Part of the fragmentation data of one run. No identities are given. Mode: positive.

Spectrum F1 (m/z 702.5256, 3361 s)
#mz Abund
338.273 100
339.276 66
337.270 60
365.259 15
364.257 9
366.261 9
184.071 6
561.515 5
312.258 4
267.282 3
311.254 3
684.512 3
266.282 2
313.258 2

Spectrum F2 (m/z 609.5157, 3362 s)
#mz Abund
95.084 100
121.100 63
91.053 53
109.100 52
93.069 51
279.265 50
107.084 47
105.068 42
119.084 38
97.064 38
133.099 32
609.519 32
135.115 28
97.100 26

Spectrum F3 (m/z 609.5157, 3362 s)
#mz Abund
279.270 100
305.237 64
591.647 56
535.622 38
269.267 24
401.478 19
281.195 18
225.163 16
517.484 16
345.284 15
293.344 14
377.408 14
207.109 14
135.122 13

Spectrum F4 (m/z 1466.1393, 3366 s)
#mz Abund
706.536 100
760.675 91
774.742 32
943.727 31
720.741 30
973.059 20
888.047 18
761.798 18
886.818 17
707.790 11
705.657 10
1408.232 8
1012.920 4

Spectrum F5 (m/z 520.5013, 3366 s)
#mz Abund
264.265 100
282.276 20
252.266 13
256.260 2
520.502 2
502.492 1

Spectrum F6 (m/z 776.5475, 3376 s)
#mz Abund
390.236 100
198.148 92
387.348 48
758.663 46
211.191 32
733.729 16
678.650 11
635.555 11
464.903 5

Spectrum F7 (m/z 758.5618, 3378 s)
#mz Abund
292.339 100
634.607 37
184.054 28
676.468 10
516.579 8
293.363 8
280.351 5
608.372 4
290.267 4
554.443 4
294.257 4
753.267 4
717.539 3
604.495 3

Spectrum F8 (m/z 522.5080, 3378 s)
#mz Abund
265.269 100
266.272 55
264.265 55
283.279 22
184.071 17
253.269 12
284.282 11
282.276 8
252.265 7
104.106 6
522.509 5
254.272 5
504.499 4
257.264 3

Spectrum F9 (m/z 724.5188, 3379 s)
#mz Abund
361.270 100
364.257 39
203.177 20
266.281 19
119.084 14
129.053 13
133.100 12
95.085 11
121.100 10
105.069 10
107.084 9
93.069 8
269.223 8
131.084 8

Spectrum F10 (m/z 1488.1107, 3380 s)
#mz Abund
718.611 100
744.706 63
770.518 47
768.815 25
732.552 20
742.544 18
795.537 14
884.475 13
758.697 11
745.699 10
757.789 10
901.746 10
1429.156 9
784.828 9

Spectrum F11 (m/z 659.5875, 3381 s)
#mz Abund
95.084 100
109.100 64
659.589 52
121.100 30
123.115 30
97.100 27
135.115 21
111.116 16
93.069 16
107.084 14
137.131 12
149.130 8
125.094 8
175.146 8

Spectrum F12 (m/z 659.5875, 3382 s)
#mz Abund
341.271 100
375.383 96
301.303 60
585.756 50
149.134 46
193.154 39
642.554 37
267.330 33
358.735 25
263.267 25
237.883 23
155.126 23
279.192 22
237.212 22

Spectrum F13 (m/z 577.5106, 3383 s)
#mz Abund
577.512 100
95.085 69
109.100 49
97.100 30
121.100 26
135.115 26
265.249 24
123.116 23
239.234 16
111.116 15
149.131 13
247.239 11
137.131 10
93.069 8

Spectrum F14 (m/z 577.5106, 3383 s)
#mz Abund
265.308 100
151.087 11
313.202 11
247.285 9
324.199 8
141.162 7
559.512 7
191.164 7
163.129 6
237.291 6
532.519 5
135.118 4
135.971 4
219.079 4

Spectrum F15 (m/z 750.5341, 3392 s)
#mz Abund
361.269 100
387.285 95
184.071 68
390.272 42
119.084 22
203.177 22
364.257 21
292.296 18
133.100 17
95.084 17
93.069 16
91.053 16
121.100 16
105.069 15

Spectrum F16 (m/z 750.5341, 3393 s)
#mz Abund
390.278 100
364.269 38
361.264 23
732.588 21
387.304 20
626.577 7
609.701 5
184.033 3
625.627 2
365.285 1
391.352 1
292.326 1

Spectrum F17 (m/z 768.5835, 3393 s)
#mz Abund
184.017 100
627.663 25
709.509 10
502.386 7
670.721 6
528.474 6
480.270 5
725.405 2
166.152 2
482.921 2
504.324 1

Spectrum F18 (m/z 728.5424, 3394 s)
#mz Abund
391.484 100
669.484 80
392.328 64
390.273 42
710.691 31
340.101 20
717.945 20
709.697 12
629.687 12
670.461 11
587.739 8
389.016 6
336.113 6
487.995 6

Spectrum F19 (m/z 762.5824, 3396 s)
#mz Abund
184.032 100
185.021 27
378.267 18
186.020 11
385.301 6
577.653 3
744.591 3
505.455 1
497.553 1
498.348 1

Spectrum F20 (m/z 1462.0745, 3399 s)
#mz Abund
184.071 100
603.525 29
577.510 29
1298.407 10
124.998 4
265.248 2
1130.943 2
1140.580 2
95.085 2
651.523 2
1221.573 2
264.238 2
196.830 2
205.071 2

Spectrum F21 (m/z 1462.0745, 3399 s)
#mz Abund
744.632 100
718.744 60
756.075 50
603.644 50
742.715 41
756.725 41
745.592 35
703.334 30
768.814 27
769.852 25
717.575 20
868.679 17
1408.916 15
716.644 15

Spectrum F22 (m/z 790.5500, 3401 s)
#mz Abund
184.071 100
186.075 36
185.075 34
187.078 8
605.539 3
731.487 3
786.582 2
649.510 2
603.497 2
124.999 1
787.584 1
146.979 1
164.007 1
579.520 1

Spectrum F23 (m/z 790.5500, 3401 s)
#mz Abund
605.597 100
731.479 17
184.011 17
185.963 8
185.004 6
649.563 3
187.081 2
747.552 2

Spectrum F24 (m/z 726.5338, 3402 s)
#mz Abund
390.265 100
337.301 23
585.550 15
708.558 13
364.257 7
388.276 6
365.276 3
363.282 2
366.237 1
339.314 1
460.243 1
362.319 1

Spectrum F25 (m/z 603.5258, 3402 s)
#mz Abund
95.084 100
121.100 61
109.100 61
135.115 53
97.100 49
93.069 30
107.084 27
149.131 25
123.115 21
111.116 18
265.249 10
163.146 9
247.239 7
137.131 6

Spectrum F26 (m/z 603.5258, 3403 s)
#mz Abund
265.166 100
603.526 98
321.238 29
529.534 18
247.293 18
149.131 6
135.085 4
266.142 4
151.080 3
163.136 3
547.604 3
511.570 3
303.245 2
339.294 2

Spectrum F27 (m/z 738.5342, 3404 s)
#mz Abund
361.270 100
378.272 45
280.297 30
203.177 26
119.084 24
184.071 18
129.053 18
133.100 17
95.085 17
121.100 16
105.069 15
93.069 14
91.053 14
107.084 13

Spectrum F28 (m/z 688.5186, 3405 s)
#mz Abund
325.270 100
339.285 39
364.257 16
311.255 8
266.281 6
350.241 6
135.115 4
121.100 4
95.085 4
251.234 3
109.100 3
97.100 3
149.131 2
252.265 2

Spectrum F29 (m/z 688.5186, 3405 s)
#mz Abund
364.257 100
350.186 33
670.567 21
325.261 20
339.282 9
378.327 8
376.278 2
390.344 2
365.121 2

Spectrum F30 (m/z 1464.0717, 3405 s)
#mz Abund
732.749 100
744.527 87
745.605 80
718.761 73
604.660 70
746.709 43
720.713 39
719.737 38
578.671 37
704.649 34
732.136 33
577.544 30
760.715 26
1405.331 23

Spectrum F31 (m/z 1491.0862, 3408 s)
#mz Abund
604.577 100
605.591 71
746.616 54
745.624 50
603.577 49
606.670 29
744.618 27
747.691 22
760.702 10
730.737 9
787.709 7
786.795 7
704.691 6
732.628 4

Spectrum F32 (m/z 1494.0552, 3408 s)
#mz Abund
734.720 100
760.656 92
761.649 53
733.616 41
735.781 25
732.707 25
774.668 22
762.556 21
748.731 16
1435.203 13
943.679 7
775.709 7
706.820 7
747.744 7

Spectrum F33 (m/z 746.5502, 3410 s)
#mz Abund
184.071 100
605.533 28
185.075 14
186.075 4
604.530 4
266.253 2
124.998 2
265.249 2
603.531 2
95.085 2
135.116 1
121.100 1
109.100 1

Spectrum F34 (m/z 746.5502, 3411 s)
#mz Abund
605.567 100
604.632 35
184.012 11
603.637 10
606.336 3
185.007 1

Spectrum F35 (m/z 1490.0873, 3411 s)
#mz Abund
184.071 100
603.520 16
604.530 15
1185.148 8
605.520 6
1297.096 6
1190.934 5
657.525 5
1067.676 4
1003.086 4
154.933 4
750.907 4
580.796 3
101.929 3

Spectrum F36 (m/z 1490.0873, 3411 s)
#mz Abund
604.592 100
603.559 65
745.590 64
605.584 48
746.636 43
744.573 41
786.675 4
730.663 4
770.605 4
772.818 3
969.823 3
732.651 3
760.605 3
758.705 2

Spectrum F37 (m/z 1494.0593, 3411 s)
#mz Abund
733.622 100
760.587 93
732.646 88
761.600 65
734.677 54
707.604 17
762.647 17
774.628 17
706.563 16
787.589 14
775.662 13
746.592 12
944.740 11
786.681 10

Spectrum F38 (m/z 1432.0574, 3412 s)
#mz Abund
744.724 100
603.621 88
688.648 16
1414.250 10
743.230 9
995.298 8
604.552 7
952.906 7
923.480 4
966.798 3
800.219 3
745.580 2
884.885 2
998.338 2

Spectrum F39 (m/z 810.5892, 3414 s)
#mz Abund
184.014 100
630.767 43
751.445 24
627.643 8
649.572 5
544.622 5
723.580 4
792.929 4
524.981 3
632.708 3
648.896 3
527.381 3
506.446 1
746.559 1

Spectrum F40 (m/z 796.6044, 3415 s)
#mz Abund
184.056 100
737.677 46
753.657 18
185.061 15
185.972 10
591.814 9
506.524 8
530.413 6
487.187 6
613.793 6
529.434 6
779.437 5
762.409 5
654.753 4

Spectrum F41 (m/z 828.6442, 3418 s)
#mz Abund
769.640 100
184.036 98
489.322 83
687.581 66
490.316 41
811.605 30
390.341 26
645.562 26
488.368 25
580.595 22
487.429 21
643.447 18
546.186 12
810.511 12

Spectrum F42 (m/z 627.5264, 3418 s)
#mz Abund
95.084 100
91.053 87
341.301 78
119.084 75
105.069 64
109.100 54
133.100 54
93.069 46
203.177 26
131.084 26
121.100 25
97.100 24
117.068 24
107.084 23

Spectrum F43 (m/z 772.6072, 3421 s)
#mz Abund
184.000 100
729.610 28
185.058 22
631.649 12
603.647 7
186.139 6
629.643 4
630.893 3
649.519 2
386.375 2
754.657 2
186.879 1
509.356 1
368.272 1

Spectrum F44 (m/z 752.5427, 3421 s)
#mz Abund
388.288 100
389.291 81
363.285 57
387.285 51
360.257 32
119.084 25
95.085 23
91.053 21
364.256 20
365.260 20
361.261 19
359.254 18
121.100 18
105.069 18

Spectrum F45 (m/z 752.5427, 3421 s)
#mz Abund
733.671 100
365.265 76
694.671 39
539.249 38
626.672 38
420.430 34
696.568 28
707.772 27
734.428 27
628.648 27
364.414 22
484.333 17
708.616 16
303.091 15

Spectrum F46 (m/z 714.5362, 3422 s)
#mz Abund
325.270 100
337.270 55
339.285 39
390.273 16
378.272 9
292.296 8
95.085 7
311.255 7
376.257 6
135.115 6
121.100 6
109.100 5
97.100 5
280.297 4

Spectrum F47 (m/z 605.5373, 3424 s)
#mz Abund
95.084 100
605.538 73
109.100 68
135.115 62
121.100 62
97.100 52
123.115 30
111.116 28
265.249 27
149.131 25
93.069 24
107.084 20
136.119 20
96.088 20

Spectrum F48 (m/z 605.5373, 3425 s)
#mz Abund
265.245 100
266.238 86
530.580 22
267.242 21
322.304 19
247.257 19
248.244 18
321.283 15
531.562 12
135.084 8
149.103 8
323.366 7
548.584 5
151.121 5

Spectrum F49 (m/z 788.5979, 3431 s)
#mz Abund
184.044 100
185.004 34
186.041 12
603.687 2
523.462 1

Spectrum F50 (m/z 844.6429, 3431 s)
#mz Abund
785.611 100
784.795 37
184.123 30
659.671 27
703.488 23
279.306 21
787.552 18
562.493 14
502.581 13
602.078 10
458.381 10
826.464 8
746.527 7
643.711 6

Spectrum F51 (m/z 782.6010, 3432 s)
#mz Abund
723.604 100
599.784 36
442.155 10
685.045 7
415.678 5
440.382 5
351.064 5
649.442 3
259.306 1

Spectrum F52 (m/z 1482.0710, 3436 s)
#mz Abund
1116.956 100
970.901 41
732.714 29
954.757 27
629.706 23
612.774 18
628.670 16
714.782 16
1419.489 14
734.295 13
631.655 9
957.819 7
1335.928 7
762.771 7

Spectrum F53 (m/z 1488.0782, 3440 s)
#mz Abund
603.541 100
744.503 71
770.710 28
718.552 15
732.674 4
769.863 4
745.284 3
768.688 2
784.749 2
719.720 2
953.690 2
901.574 1
604.598 1

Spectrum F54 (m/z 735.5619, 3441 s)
#mz Abund
184.091 100
611.569 43
293.279 22
610.533 14
185.075 9
690.458 7
166.030 5
588.668 5
685.484 2

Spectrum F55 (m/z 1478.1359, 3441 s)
#mz Abund
760.626 100
718.649 94
758.593 24
759.691 22
774.505 19
732.713 17
719.702 13
943.752 10
744.717 7
733.709 7
1419.264 6
786.672 6
901.715 6
692.686 5

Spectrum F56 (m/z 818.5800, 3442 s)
#mz Abund
759.599 100
184.032 87
550.367 14
677.560 10
633.667 7
635.570 4
758.595 4
760.666 3
775.594 3
508.472 2
613.736 1
632.812 1
631.796 1
184.890 1

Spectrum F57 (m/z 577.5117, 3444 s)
#mz Abund
95.084 100
577.511 89
109.100 70
97.100 45
135.115 38
123.115 35
121.100 34
265.249 25
111.116 22
149.131 15
239.234 15
137.131 14
107.084 12
247.239 12

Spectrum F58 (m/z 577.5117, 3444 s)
#mz Abund
239.258 100
209.024 30
313.080 27
135.098 19
463.342 13
123.124 12
137.084 11
149.108 11
290.698 10
247.197 10
321.860 9
219.214 9
308.790 9
559.666 7

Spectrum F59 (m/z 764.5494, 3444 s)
#mz Abund
184.071 100
387.285 18
185.075 14
186.075 14
361.270 8
378.273 4
404.288 3
280.297 2
187.079 2
119.084 2
306.312 2
93.069 2
95.085 2
124.998 2

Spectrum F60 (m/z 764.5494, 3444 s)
#mz Abund
378.351 100
184.091 61
746.647 54
404.394 44
186.125 29
387.347 20
705.583 18
185.107 16
500.473 15
482.547 14
623.876 12
631.513 11
666.520 11
536.575 11

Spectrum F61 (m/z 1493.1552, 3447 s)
#mz Abund
774.639 100
718.587 88
775.630 32
732.605 26
719.603 21
788.724 17
744.634 10
760.698 9
957.704 9
1433.143 9
748.713 7
733.590 7
901.677 6
789.681 6

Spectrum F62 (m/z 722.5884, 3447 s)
#mz Abund
184.071 100
185.074 26
186.075 13
124.998 3
104.106 1

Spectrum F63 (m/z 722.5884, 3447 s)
#mz Abund
184.073 100
185.068 56
599.592 29
576.576 19
186.097 15
625.705 15
281.294 14
598.667 14
466.464 6
539.672 6
187.188 5
624.782 5
323.877 4
386.018 4

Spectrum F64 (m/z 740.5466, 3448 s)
#mz Abund
146.980 100
681.474 43
279.265 38
535.502 17
557.483 9
95.085 9
121.100 6
740.554 6
109.100 6
97.064 6
135.115 5
97.100 4
107.084 3
93.069 3

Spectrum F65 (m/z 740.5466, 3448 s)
#mz Abund
681.565 100
682.482 16
616.743 3
486.896 2
617.812 2
552.381 1
597.889 1
457.266 1
191.037 1

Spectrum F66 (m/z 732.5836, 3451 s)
#mz Abund
184.030 100
266.256 16
609.439 13
198.031 13
714.443 9
649.599 3
586.707 3
232.025 3
506.765 3

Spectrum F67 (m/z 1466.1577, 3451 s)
#mz Abund
721.645 100
720.671 92
745.625 71
744.623 54
746.627 37
722.610 28
759.714 13
735.629 11
734.699 11
758.666 11
719.745 9
928.672 9
747.606 8
1406.201 7

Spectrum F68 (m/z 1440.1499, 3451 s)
#mz Abund
720.664 100
721.653 52
719.692 33
718.655 29
734.667 14
903.708 8
733.689 7
722.644 7
732.652 6
902.743 5
735.690 5
1381.245 4
1380.217 4
904.696 3

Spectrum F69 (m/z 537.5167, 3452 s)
#mz Abund
282.276 100
299.302 39
537.517 33
281.292 24
95.084 15
239.234 10
109.100 10
297.276 9
97.100 8
123.115 6
299.059 6
99.116 5
281.048 5
282.048 4

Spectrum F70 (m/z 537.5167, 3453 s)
#mz Abund
281.317 100
297.357 66
225.169 32
263.303 21
207.229 12
137.103 10
240.253 10
239.267 10
223.093 9
183.225 9
125.160 8
476.336 8
171.085 6
98.961 5

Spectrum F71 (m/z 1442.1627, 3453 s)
#mz Abund
721.569 100
720.556 88
722.594 34
735.748 19
734.741 13
904.795 10
905.757 4
736.651 4
1382.173 4
903.746 3
723.555 3
805.763 2
1383.161 1

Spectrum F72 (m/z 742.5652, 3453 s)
#mz Abund
683.489 100
537.517 37
146.980 32
742.562 28
184.071 22
682.477 17
559.499 11
536.505 3
558.487 2
279.264 2
681.470 1
280.268 1

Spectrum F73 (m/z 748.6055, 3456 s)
#mz Abund
184.071 100
185.075 20
186.075 10
124.999 3
104.106 1

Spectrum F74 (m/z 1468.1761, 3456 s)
#mz Abund
721.627 100
747.716 82
746.678 69
722.634 67
720.631 58
748.668 40
723.706 17
745.735 17
735.726 14
761.630 14
1409.263 11
760.710 10
931.724 8
762.653 7

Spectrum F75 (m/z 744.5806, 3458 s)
#mz Abund
184.026 100
603.599 22
504.420 10
684.568 2
480.350 2
184.798 1

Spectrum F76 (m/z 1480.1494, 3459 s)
#mz Abund
720.706 100
760.629 67
759.674 27
721.667 21
758.647 17
734.657 16
761.607 13
774.703 11
719.665 10
735.696 10
718.735 9
943.727 8
746.751 6
733.649 5

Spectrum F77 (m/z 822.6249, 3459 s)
#mz Abund
184.025 100
763.599 73
639.602 12
185.007 8
537.661 4
681.770 3
762.591 2
508.417 2
764.594 2
699.723 1
718.009 1

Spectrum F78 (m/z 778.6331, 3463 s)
#mz Abund
390.317 100
637.651 65
760.486 61
719.687 54
389.306 48
490.466 43
563.546 41
748.659 27
388.344 22
645.407 21
497.421 17
392.384 16
465.392 16
184.108 16

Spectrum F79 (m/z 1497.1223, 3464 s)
#mz Abund
1125.335 100
1138.657 83
1126.267 72
1139.630 29
722.831 27
721.698 21
750.219 21
776.616 18
857.658 18
723.785 17
1127.637 17
1217.671 14
748.782 11
746.594 11

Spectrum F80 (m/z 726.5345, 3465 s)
#mz Abund
364.272 100
708.646 64
388.322 30
664.679 29
360.900 27
412.284 21
625.453 17
227.227 10
363.180 7

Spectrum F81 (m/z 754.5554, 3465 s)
#mz Abund
390.303 100
391.306 64
389.300 52
267.284 51
266.280 51
95.084 48
93.069 35
121.100 30
107.084 28
365.260 24
364.257 23
91.053 22
109.100 21
119.084 19

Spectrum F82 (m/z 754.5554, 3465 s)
#mz Abund
364.438 100
389.348 100
724.237 81
695.773 63
365.266 52
735.838 39
603.452 36
464.398 32
390.257 31
457.290 31
467.417 24
709.910 23
656.614 22
613.918 21

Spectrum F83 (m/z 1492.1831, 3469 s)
#mz Abund
746.667 100
747.659 20
760.688 15
745.736 14
744.674 10
929.738 8
721.699 5
748.646 4
720.665 4
770.674 4
771.657 4
1433.239 3
761.678 3
759.691 3

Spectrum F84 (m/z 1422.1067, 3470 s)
#mz Abund
284.887 100
991.233 78
1328.581 73
366.445 36
1359.292 20
1216.749 16

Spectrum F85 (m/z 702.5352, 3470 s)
#mz Abund
339.285 100
313.270 23
364.257 16
266.281 10
95.084 5
109.100 4
135.115 4
265.249 4
390.272 3
121.100 3
97.100 3
247.239 2
149.131 2
123.115 2

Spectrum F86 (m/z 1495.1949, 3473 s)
#mz Abund
747.663 100
748.657 86
746.712 48
749.706 27
761.689 18
762.678 12
930.839 7
760.704 6
931.716 6
763.679 5
1436.225 5
932.833 3
929.868 3
1435.231 3

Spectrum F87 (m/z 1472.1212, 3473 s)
#mz Abund
748.729 100
749.741 98
747.560 68
721.675 47
722.710 46
750.769 43
723.676 38
1412.050 29
724.603 28
751.734 28
738.834 26
764.734 22
761.649 22
1194.922 21

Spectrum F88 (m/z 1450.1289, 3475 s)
#mz Abund
746.590 100
747.699 100
704.609 83
720.653 67
929.999 60
744.760 58
732.630 53
930.731 37
718.693 36
1409.503 21
734.678 15
927.401 15
941.810 15
887.549 14

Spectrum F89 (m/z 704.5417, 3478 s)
#mz Abund
340.289 100
341.292 63
339.285 59
184.071 33
365.260 13
364.257 12
366.263 7
314.273 7
267.284 7
266.280 7
95.084 6
313.270 5
97.100 5
121.100 5

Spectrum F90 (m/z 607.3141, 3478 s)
#mz Abund
280.114 100
607.314 100
279.111 76
281.117 54
223.049 21
298.125 19
224.052 19
344.085 14
297.121 13
495.188 10
336.176 10
299.127 9
551.253 8
241.060 8

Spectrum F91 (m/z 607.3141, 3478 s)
#mz Abund
551.281 100
337.157 60
336.159 52
280.070 49
495.219 41
335.160 31
279.091 31
281.071 27
494.225 24
272.204 22
550.298 21
298.109 20
273.179 18
271.217 16

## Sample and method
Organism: Homo sapiens
MS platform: LTQ Orbitrap Velos
Study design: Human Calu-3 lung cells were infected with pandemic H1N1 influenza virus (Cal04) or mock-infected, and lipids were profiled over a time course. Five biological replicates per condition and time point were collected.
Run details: method: lipidomics LC-MS/MS, positive mode, C18 column, LTQ Orbitrap Velos; time: 48 h; strain: Calu-3; treatment: mock infection; extract: MPLEx chloroform/methanol, organic phase (lipids); material: cultured lung cells, lipid extract
Study: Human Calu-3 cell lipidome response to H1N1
